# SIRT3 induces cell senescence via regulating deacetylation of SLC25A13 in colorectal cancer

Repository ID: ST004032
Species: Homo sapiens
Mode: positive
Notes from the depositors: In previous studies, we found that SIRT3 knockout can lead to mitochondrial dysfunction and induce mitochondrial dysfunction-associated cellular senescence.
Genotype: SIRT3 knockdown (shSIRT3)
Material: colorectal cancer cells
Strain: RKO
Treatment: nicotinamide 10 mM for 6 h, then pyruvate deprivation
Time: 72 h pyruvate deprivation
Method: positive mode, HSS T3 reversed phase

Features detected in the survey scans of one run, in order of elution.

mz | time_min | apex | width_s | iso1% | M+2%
297.0809 | 3.71 | 4.5e5 | 11 | - | -
79.0182 | 3.71 | 4.4e5 | 5 | - | -
86.1225 | 3.71 | 2.9e5 | 17 | - | -
128.0702 | 3.73 | 1.8e6 | 81 | - | -
96.8413 | 3.73 | 9.7e5 | 4 | - | -
95.0492 | 3.74 | 2.5e6 | 24 | - | -
263.1950 | 3.76 | 1.2e6 | 7 | - | -
86.0994 | 3.76 | 8.2e5 | 5 | - | -
263.1586 | 3.76 | 7.9e5 | 18 | - | -
154.0830 | 3.76 | 6.4e5 | 16 | - | -
378.0791 | 3.76 | 3.1e5 | 4 | - | -
118.0860 | 3.77 | 3.9e6 | 34 | - | -
376.1694 | 3.77 | 1.3e6 | 15 | - | -
139.0748 | 3.77 | 4.0e5 | 6 | - | -
85.0286 | 3.78 | 2.5e6 | 4 | - | -
184.0725 | 3.80 | 3.9e5 | 11 | - | -
90.0551 | 3.81 | 3.2e6 | 51 | - | -
346.1226 | 3.81 | 4.6e5 | 8 | - | -
155.0807 | 3.81 | 4.4e5 | 18 | - | -
148.0961 | 3.81 | 3.2e5 | 85 | - | -
147.0757 | 3.83 | 4.1e5 | 56 | - | -
154.0855 | 3.83 | 3.5e5 | 7 | - | -
247.1276 | 3.83 | 3.3e5 | 8 | - | -
102.0549 | 3.84 | 3.2e6 | 9 | - | -
153.0399 | 3.84 | 9.3e5 | 14 | - | -
325.0415 | 3.84 | 3.6e5 | 11 | - | -
615.1528 | 3.84 | 3.1e5 | 15 | - | -
151.0958 | 3.84 | 3.0e5 | 104 | - | -
188.0908 | 3.84 | 2.9e5 | 4 | - | -
249.0527 | 3.86 | 4.7e5 | 10 | - | -
143.1060 | 3.87 | 4.3e5 | 292 | - | -
132.0650 | 3.89 | 3.6e6 | 10 | - | -
789.1582 | 3.89 | 3.6e6 | 30 | - | -
426.1482 | 3.89 | 1.2e6 | 10 | - | -
363.1530 | 3.89 | 1.2e6 | 7 | 16 | -
109.0647 | 3.89 | 4.6e5 | 14 | - | -
95.0492 | 3.90 | 4.8e6 | 12 | 8 | -
104.0705 | 3.90 | 1.4e6 | 271 | - | -
204.0621 | 3.90 | 6.5e5 | 8 | - | -
118.0648 | 3.90 | 5.6e5 | 8 | - | -
